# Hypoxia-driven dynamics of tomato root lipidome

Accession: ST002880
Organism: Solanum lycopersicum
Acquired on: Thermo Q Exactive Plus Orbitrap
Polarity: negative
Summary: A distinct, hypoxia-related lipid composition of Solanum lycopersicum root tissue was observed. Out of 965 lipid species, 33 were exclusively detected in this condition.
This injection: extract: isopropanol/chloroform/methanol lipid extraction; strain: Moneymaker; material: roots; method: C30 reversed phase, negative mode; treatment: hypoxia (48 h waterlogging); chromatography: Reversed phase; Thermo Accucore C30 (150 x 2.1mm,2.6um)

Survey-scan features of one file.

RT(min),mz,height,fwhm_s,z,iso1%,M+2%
13.79,342.8551,1.3e5,15,-,-,-
13.79,173.9253,1.1e5,38,-,-,-
13.79,115.8796,6.8e4,12,-,-,-
13.82,111.0074,6.1e4,197,-,-,-
13.85,764.5456,2.5e5,11,1,50,15
13.89,761.5250,2.1e5,14,-,-,-
13.89,774.5736,7.4e4,13,-,-,-
13.91,836.5804,6.4e4,11,1,52,-
13.95,756.5185,1.8e5,14,1,55,18
13.95,952.4913,5.2e4,15,-,-,-
13.96,592.4351,6.3e4,15,-,-,-
13.99,951.4900,7.7e4,15,-,-,-
14.00,742.5375,7.6e4,4,-,-,-
14.01,802.6394,1.1e5,12,-,-,-
14.01,792.5325,5.7e4,10,-,-,-
14.02,145.9225,1.5e5,5,-,-,-
14.02,106.8474,6.2e4,7,-,-,-
14.02,612.5211,5.4e4,8,1,50,-
14.02,771.5160,5.1e4,6,-,-,-
14.05,770.5349,8.1e4,11,1,31,-
14.05,690.4984,5.5e4,6,-,-,-
14.07,891.5447,1.6e5,6,1,51,14
14.07,106.8476,9.7e4,7,-,-,-
14.07,767.5311,9.7e4,8,-,-,-
14.07,937.5340,7.0e4,6,-,-,-
14.10,797.5422,9.1e4,11,1,52,30
14.10,610.5054,8.9e4,10,1,48,-
14.13,117.9350,3.1e5,14,-,-,-
14.13,718.4754,1.1e5,23,-,-,-
14.16,743.4873,9.0e4,12,1,48,-
14.16,112.9977,5.3e4,14,-,-,-
14.18,790.5609,4.4e5,13,1,43,14
14.18,146.9224,2.5e5,94,-,-,-
14.18,840.5772,6.6e4,13,1,57,-
14.18,687.5217,5.9e4,15,-,-,-
14.21,592.5288,8.2e4,13,1,46,-
14.23,397.3688,3.2e5,13,1,27,-
14.23,529.5309,2.0e5,12,1,40,-
14.23,565.5098,1.9e5,12,1,32,36
14.23,642.5202,1.8e5,12,-,-,-
14.23,127.0388,8.6e4,43,-,-,-
14.25,600.5212,2.2e5,12,1,41,-
14.25,573.5264,5.2e4,9,-,-,-
14.27,987.6265,2.4e5,10,1,51,16
14.27,717.4718,2.3e5,25,-,-,-
14.27,812.5452,1.6e5,14,1,61,16
14.27,668.5089,8.9e4,10,-,-,-
14.27,688.5126,6.4e4,7,-,-,-
14.30,145.9224,4.1e5,18,-,-,-
14.30,735.5192,5.7e4,10,1,50,-
14.33,697.4817,3.0e5,13,1,47,10
14.33,112.9800,1.6e5,12,-,-,-
14.33,112.9875,1.4e5,20,-,-,-
14.33,786.5735,1.2e5,8,1,49,-
14.33,551.1986,6.4e4,11,-,-,-
14.33,158.9676,5.9e4,22,-,-,-
14.35,580.4947,2.9e5,11,1,31,7
14.35,861.5501,2.0e5,15,1,46,16
14.35,258.9008,2.0e5,8,-,-,-
14.35,118.9229,1.6e5,13,-,-,-
14.35,226.9781,1.5e5,10,-,-,-
14.35,200.8582,1.3e5,8,-,-,-
14.35,131.9144,1.3e5,16,-,-,-
14.35,648.4824,1.0e5,8,-,-,-
14.35,118.9351,9.1e4,22,-,-,-
14.35,437.2060,8.5e4,11,-,-,-
14.35,694.4733,8.2e4,8,-,-,-
14.35,342.8550,7.5e4,11,-,-,-
14.35,158.9814,7.3e4,10,-,-,-
14.35,112.9977,6.5e4,24,-,-,-
14.35,341.8573,6.3e4,15,-,-,-
14.35,889.6413,6.2e4,11,1,70,-
14.35,159.8928,5.9e4,28,-,-,-
14.35,156.8938,5.9e4,22,-,-,-
14.35,199.8504,5.4e4,8,-,-,-
14.35,407.1687,5.4e4,11,-,-,-
14.35,160.9344,5.1e4,8,-,-,-
14.35,158.9679,5.1e4,26,-,-,-
14.38,212.9103,4.7e5,11,-,-,-
14.38,113.0231,2.0e5,19,-,-,-
14.38,807.5303,1.6e5,11,1,42,-
14.38,112.9445,1.4e5,8,-,-,-
14.38,723.5092,1.1e5,16,-,-,-
14.38,643.1786,1.1e5,8,-,-,-
14.38,597.1886,1.0e5,11,1,33,-
14.38,160.9173,9.0e4,16,-,-,-
14.38,644.1805,7.0e4,8,-,-,-
14.38,117.9237,6.8e4,20,-,-,-
14.38,669.4506,5.5e4,27,-,-,-
14.38,213.9103,5.1e4,11,-,-,-
14.41,796.5983,1.1e5,10,-,-,-
14.41,159.0395,5.4e4,19,-,-,-
14.46,455.3742,8.1e4,11,1,41,-
14.48,598.5053,8.2e4,13,1,48,-
14.50,676.4929,7.7e4,14,-,-,-
14.50,715.1407,5.4e4,8,-,-,-
14.52,718.5200,8.4e4,12,-,-,-
14.55,781.5728,1.0e5,11,1,62,-
14.55,713.8892,7.0e4,6,1,43,-
14.57,134.8934,2.2e5,24,-,-,-
14.57,854.5922,1.5e5,11,1,54,16
14.59,814.4338,1.9e5,12,1,47,-
14.61,863.4373,1.2e5,15,1,57,-
14.61,136.8904,7.3e4,24,-,-,-
14.61,188.8870,7.0e4,25,-,-,-
14.61,782.4962,5.9e4,12,-,-,-
14.61,111.0074,5.2e4,13,-,-,-
14.62,862.4392,8.1e4,16,-,-,-
14.62,165.0399,6.3e4,8,-,-,-
14.64,112.9799,1.0e5,7,-,-,-
14.66,127.0387,8.2e4,8,-,-,-
14.67,112.9801,1.2e5,15,-,-,-
14.67,778.5606,8.6e4,9,1,69,19
14.70,742.5305,2.8e5,12,1,21,-
14.70,965.5060,5.2e4,14,-,-,-
14.73,112.9976,6.0e4,5,-,-,-
14.75,702.5080,9.6e4,14,1,44,-
14.76,773.5342,2.8e5,13,1,54,13
14.76,112.9460,8.8e4,14,-,-,-
14.85,800.5450,4.0e5,12,1,56,-
14.90,566.4789,2.1e5,10,1,43,-
14.90,811.5579,6.7e4,8,-,-,-
14.93,849.5499,5.1e5,11,1,57,12
14.93,987.6264,1.8e5,10,1,50,26
14.93,804.5763,9.5e4,12,1,54,-
14.93,854.5919,6.8e4,11,-,-,-
15.01,113.0230,2.3e5,37,-,-,-
15.01,117.9177,2.1e5,16,-,-,-
15.03,685.4816,5.1e5,25,1,40,11
15.03,708.5458,1.8e5,11,-,-,-
15.03,158.9675,8.0e4,16,-,-,-
15.06,127.0388,9.5e4,44,-,-,-
15.06,112.9977,7.5e4,14,-,-,-
15.06,261.9142,5.9e4,19,-,-,-
15.09,837.5736,1.7e5,10,1,47,-
15.09,158.9813,8.3e4,22,-,-,-
15.09,176.9124,8.1e4,16,-,-,-
15.09,695.4660,7.6e4,34,-,-,-
15.09,731.4873,6.8e4,24,-,-,-
15.09,812.5451,6.3e4,11,-,-,-
15.09,614.5364,5.8e4,10,-,-,-
15.11,766.5395,5.0e5,11,1,45,13
15.11,112.9801,1.8e5,30,-,-,-
15.11,799.5581,1.2e5,10,1,38,-
15.11,697.4815,1.0e5,29,-,-,-
15.14,117.9177,3.3e5,8,-,-,-
15.14,117.9237,1.0e5,36,-,-,-
15.14,407.1689,7.6e4,23,-,-,-
15.14,144.9587,5.3e4,21,-,-,-
15.17,133.9223,4.8e5,16,-,-,-
15.17,118.9229,3.4e5,16,-,-,-
15.17,200.8583,3.0e5,15,-,-,-
15.17,226.9781,2.2e5,15,-,-,-
15.17,160.9782,1.5e5,42,-,-,-
15.17,160.9174,1.5e5,19,-,-,-
15.17,259.9007,1.4e5,15,-,-,-
15.17,342.8550,1.3e5,19,-,-,-
15.17,199.8504,1.3e5,13,1,21,-
15.17,551.1986,1.2e5,10,1,32,-
15.17,594.5104,9.9e4,10,1,46,-
15.17,303.8985,9.1e4,15,1,28,-
15.17,128.9273,8.5e4,21,-,-,-
15.17,180.9725,8.1e4,26,-,-,-
15.17,159.0388,8.0e4,37,-,-,-
15.17,146.9265,7.9e4,34,-,-,-
15.17,201.8584,7.8e4,15,-,-,-
15.17,115.9594,7.7e4,37,-,-,-
15.17,583.1368,7.5e4,10,-,-,-
15.17,334.8550,7.3e4,13,-,-,-
15.17,708.4881,6.8e4,8,1,70,-
15.17,711.4977,6.7e4,16,1,43,-
15.17,115.9151,6.7e4,19,-,-,-
15.17,256.9062,6.6e4,15,-,-,-
15.17,330.8571,6.3e4,15,-,-,-
15.17,343.8526,6.1e4,8,-,-,-
15.17,662.4978,5.6e4,10,-,-,-
15.17,164.8945,5.5e4,40,-,-,-
15.17,335.8562,5.4e4,11,-,-,-
15.20,160.9728,3.9e5,42,-,-,-
15.20,643.1787,2.6e5,19,1,55,22
15.20,102.9305,9.9e4,31,-,-,-
15.20,160.9344,9.1e4,16,-,-,-
15.20,158.9676,7.8e4,21,-,-,-
15.20,115.9241,7.5e4,15,-,-,-
15.20,157.9000,6.9e4,32,-,-,-
15.20,629.1269,6.7e4,11,1,54,-
15.20,333.8560,6.5e4,16,-,-,-
15.20,115.9405,5.1e4,13,-,-,-
15.22,112.9448,1.6e5,30,-,-,-
15.22,158.9815,9.1e4,13,-,-,-
15.22,113.0243,8.7e4,10,-,-,-
15.22,112.9977,8.3e4,13,-,-,-
15.22,158.9088,7.4e4,34,-,-,-
15.22,115.8797,6.7e4,23,-,-,-
15.22,726.4986,6.1e4,10,1,55,-
15.25,111.0074,6.1e4,67,-,-,-
15.30,812.5812,7.3e4,13,1,56,-
15.30,519.4057,6.6e4,11,-,-,-
15.30,612.5209,6.4e4,10,1,55,-
15.33,877.4528,8.9e4,15,1,64,-
15.33,828.4488,6.6e4,10,1,55,-
15.36,773.5343,1.7e5,13,1,54,-
15.36,778.5605,1.6e5,15,1,51,19
15.36,112.9461,1.2e5,21,-,-,-
15.41,567.3821,3.4e5,11,1,32,33
15.41,702.5085,2.2e5,13,1,40,12
15.41,951.5128,1.4e5,11,1,73,41
15.41,770.5341,7.9e4,11,1,42,-
15.44,134.8934,3.9e5,35,-,-,-
15.44,954.6591,1.9e5,10,1,62,18
15.44,112.9805,1.8e5,44,-,-,-
15.44,136.8904,1.1e5,34,-,-,-
15.44,937.6108,8.3e4,10,1,50,24
15.44,135.8936,5.1e4,34,-,-,-
15.47,259.9008,1.6e5,8,-,-,-
15.47,582.5103,1.4e5,11,1,38,-
15.47,766.5398,1.3e5,8,1,49,-
15.47,213.9101,1.3e5,11,-,-,-
15.47,303.8986,1.1e5,10,-,-,-
15.47,336.8555,1.0e5,10,-,-,-
15.47,228.9055,8.5e4,13,-,-,-
15.47,176.9123,6.8e4,11,-,-,-
15.47,696.4902,6.3e4,8,-,-,-
15.49,761.5340,4.5e5,11,1,41,11
15.49,210.9159,7.2e4,10,-,-,-
15.49,158.9815,7.0e4,11,-,-,-
15.49,115.8784,6.3e4,36,-,-,-
15.52,112.9450,1.7e5,17,-,-,-
15.55,875.5660,5.1e4,11,-,-,-
15.57,523.3560,1.0e5,11,1,36,36
15.57,431.3530,5.6e4,10,-,-,-
15.60,842.5919,3.3e5,12,1,56,14
15.60,146.9223,2.3e5,32,-,-,-
15.63,112.9801,1.7e5,16,-,-,-
15.65,601.3434,3.5e5,12,1,40,66
15.65,127.0387,7.8e4,22,-,-,-
15.68,788.5463,1.0e5,16,1,46,-
15.68,715.3362,6.7e4,14,1,40,56
15.68,787.5510,6.4e4,12,-,-,-
15.70,963.6263,4.2e5,12,1,60,19
15.70,863.5658,8.6e4,11,1,45,-
15.72,825.5738,3.0e5,11,1,50,16
15.72,587.4683,2.2e5,16,1,47,-
15.75,159.0396,5.3e4,11,-,-,-
15.78,112.9442,1.3e5,11,-,-,-
15.78,343.8528,5.5e4,12,-,-,-
15.81,112.9803,1.9e5,24,-,-,-
15.81,593.3517,8.4e4,23,-,-,-
15.81,112.9976,8.3e4,8,-,-,-
15.81,800.5455,8.0e4,10,1,47,-
15.81,594.3543,5.3e4,21,-,-,-
15.83,479.3741,5.5e4,11,-,-,-
15.86,340.8597,5.8e4,48,-,-,-
15.89,551.1988,2.2e5,59,1,30,-
15.91,112.9804,2.3e5,21,-,-,-
15.91,127.0388,8.7e4,43,-,-,-
15.91,894.6081,6.0e4,10,-,-,-
15.94,133.9223,4.5e5,20,-,-,-
15.94,989.6423,1.8e5,11,1,64,21
15.94,158.9898,6.1e4,37,-,-,-
15.97,690.5084,1.9e5,11,1,49,11
15.97,112.9976,6.7e4,16,-,-,-
15.99,114.9327,3.8e5,22,-,-,-
15.99,749.5340,3.1e5,11,1,41,12
15.99,113.0239,1.3e5,8,-,-,-
15.99,673.4815,9.8e4,29,-,-,-
15.99,335.8561,7.5e4,13,-,-,-
16.02,130.9278,2.2e5,21,-,-,-
16.02,261.9142,1.1e5,21,-,-,-
16.02,128.9273,1.1e5,19,-,-,-
16.02,160.9901,8.2e4,18,-,-,-
16.02,112.9439,8.2e4,13,-,-,-
16.02,159.0401,8.0e4,18,-,-,-
16.02,116.9682,5.2e4,18,-,-,-
16.02,332.8553,5.2e4,13,-,-,-
16.02,212.8490,5.2e4,11,-,-,-
16.02,144.9792,5.1e4,13,-,-,-
16.05,200.8582,5.0e5,13,-,-,-
16.05,142.9278,4.7e5,18,-,-,-
16.05,101.9323,4.5e5,21,1,7,-
16.05,226.9781,3.7e5,18,-,-,-
16.05,643.1787,2.2e5,19,-,-,-
16.05,160.9173,1.9e5,15,-,-,-
16.05,102.9306,1.3e5,16,-,-,-
16.05,159.8929,1.1e5,24,-,-,-
16.05,101.9227,9.1e4,19,-,-,-
16.05,206.8827,8.0e4,23,-,-,-
16.05,164.8945,6.4e4,19,-,-,-
16.05,299.9192,5.9e4,32,-,-,-
16.05,770.5706,5.7e4,18,1,68,-
16.05,135.8936,5.6e4,11,-,-,-
16.05,111.0074,5.5e4,15,-,-,-
16.05,116.9315,5.4e4,16,-,-,-
16.08,133.9224,5.2e5,13,1,11,-
16.08,134.8934,4.4e5,13,-,-,-
16.08,100.9245,3.5e5,18,1,7,-
16.08,259.9007,2.1e5,13,-,-,-
16.08,199.8504,2.0e5,13,-,-,-
16.08,303.8986,1.9e5,13,1,19,-
16.08,213.9102,1.7e5,16,-,-,-
16.08,224.8798,1.4e5,29,-,-,-
16.08,336.8558,1.4e5,13,-,-,-
16.08,134.9206,1.4e5,16,-,-,-
16.08,136.8904,1.2e5,13,-,-,-
16.08,201.8584,1.2e5,13,-,-,-
16.08,334.8548,1.1e5,13,-,-,-
16.08,158.9676,1.1e5,21,1,20,-
16.08,333.8560,1.1e5,13,-,-,-
16.08,256.9063,1.0e5,13,-,-,-
16.08,158.9690,9.2e4,15,-,-,-
16.08,115.9237,9.2e4,18,-,-,-
16.08,332.8266,9.1e4,18,-,-,-
16.08,158.9817,9.1e4,11,-,-,-
16.08,407.1688,8.6e4,35,-,-,-
16.08,330.8570,8.6e4,13,-,-,-
16.08,115.9244,8.2e4,8,-,-,-
16.08,157.9000,7.7e4,15,-,-,-
16.08,338.8577,6.9e4,13,-,-,-
16.08,198.8637,6.6e4,13,-,-,-
16.08,878.6278,6.1e4,11,1,63,-
16.08,274.8960,6.1e4,11,-,-,-
16.08,828.5765,5.8e4,8,-,-,-
16.08,144.9163,5.8e4,11,-,-,-
16.08,115.9405,5.7e4,18,-,-,-
16.08,144.9586,5.5e4,21,-,-,-
16.08,146.9379,5.2e4,21,-,-,-
16.08,214.9088,5.1e4,13,-,-,-
16.10,162.8924,1.9e5,28,-,-,-
16.10,160.9345,1.2e5,16,-,-,-
16.10,115.9154,9.8e4,15,-,-,-
16.10,115.8788,8.6e4,16,-,-,-
16.10,210.9159,8.2e4,18,-,-,-
16.10,158.8921,6.6e4,26,-,-,-
16.10,119.9230,5.5e4,16,-,-,-
16.10,116.8862,5.2e4,19,-,-,-
16.13,112.9803,2.4e5,35,-,-,-
16.13,644.1806,1.3e5,18,-,-,-
16.13,583.1365,9.6e4,21,-,-,-
16.13,228.9054,9.5e4,32,-,-,-
16.13,161.8930,7.8e4,32,-,-,-
16.13,629.1268,6.8e4,16,1,65,-
16.16,792.5764,4.1e5,11,1,54,11
16.16,754.5395,2.0e5,11,1,43,-
16.16,598.1912,1.0e5,43,-,-,-
16.16,115.9149,7.8e4,29,-,-,-
16.16,112.9977,7.4e4,19,-,-,-
16.16,677.5841,6.2e4,10,1,68,-
16.16,186.8873,5.7e4,15,-,-,-
16.21,951.6260,8.9e4,11,1,54,20
16.26,814.5588,1.4e5,13,1,56,-
16.26,775.5497,6.0e4,13,1,45,-
16.26,239.0595,5.7e4,13,-,-,-
16.29,856.6074,2.6e5,14,1,52,17
16.29,596.5266,5.5e4,9,-,-,-
16.31,698.5038,2.0e5,12,1,59,-
16.31,367.3582,5.1e4,11,-,-,-
16.34,989.6417,3.1e5,11,1,61,23
16.34,146.9223,2.5e5,38,-,-,-
16.34,581.5264,1.9e5,11,1,42,-
16.34,813.5747,1.5e5,9,-,-,-
16.34,649.5138,7.7e4,11,1,47,-
16.34,821.4972,7.4e4,9,1,47,-
16.37,580.4950,5.3e4,11,1,49,-
16.41,863.5654,1.6e5,11,1,48,-
16.41,112.9895,8.7e4,109,-,-,-
16.41,115.9150,5.4e4,11,-,-,-
16.44,158.9673,7.3e4,10,-,-,-
16.47,977.6421,1.1e5,13,1,59,-
16.47,623.5046,9.5e4,10,1,50,-
16.50,248.9603,1.8e5,22,-,-,-
16.52,705.5126,7.6e4,6,-,-,-
16.55,839.5898,5.3e4,10,-,-,-
16.58,342.8551,3.0e5,23,-,-,-
16.58,136.8904,2.4e5,23,-,-,-
16.58,341.8573,2.4e5,23,-,-,-
16.58,332.8267,1.2e5,19,-,-,-
16.58,158.9676,1.1e5,53,-,-,-
16.58,280.8984,5.8e4,16,-,-,-
16.60,100.9245,3.3e5,18,-,-,-
16.60,343.8523,9.9e4,18,-,-,-
16.60,779.6041,8.1e4,11,1,39,-
16.60,331.8287,6.3e4,15,-,-,-
16.63,259.9007,3.2e5,16,-,-,-
16.63,201.8584,1.5e5,16,-,-,-
16.63,340.8597,1.0e5,21,-,-,-
16.63,198.8638,9.4e4,15,-,-,-
16.63,260.8991,8.1e4,16,-,-,-
16.63,127.0387,7.1e4,10,-,-,-
16.63,322.7978,5.7e4,18,-,-,-
16.66,844.6075,4.1e5,11,1,48,15
16.66,256.9063,1.5e5,15,-,-,-
16.66,274.8959,9.5e4,15,-,-,-
16.66,475.3792,6.6e4,10,-,-,-
16.66,116.9680,5.4e4,24,-,-,-
16.66,700.5019,5.1e4,37,-,-,-
16.68,814.6056,1.3e5,13,1,40,-
16.68,115.9236,8.7e4,26,-,-,-
16.68,112.9977,7.1e4,24,-,-,-
16.68,242.9057,5.2e4,18,-,-,-
16.71,117.9177,3.9e5,34,-,-,-
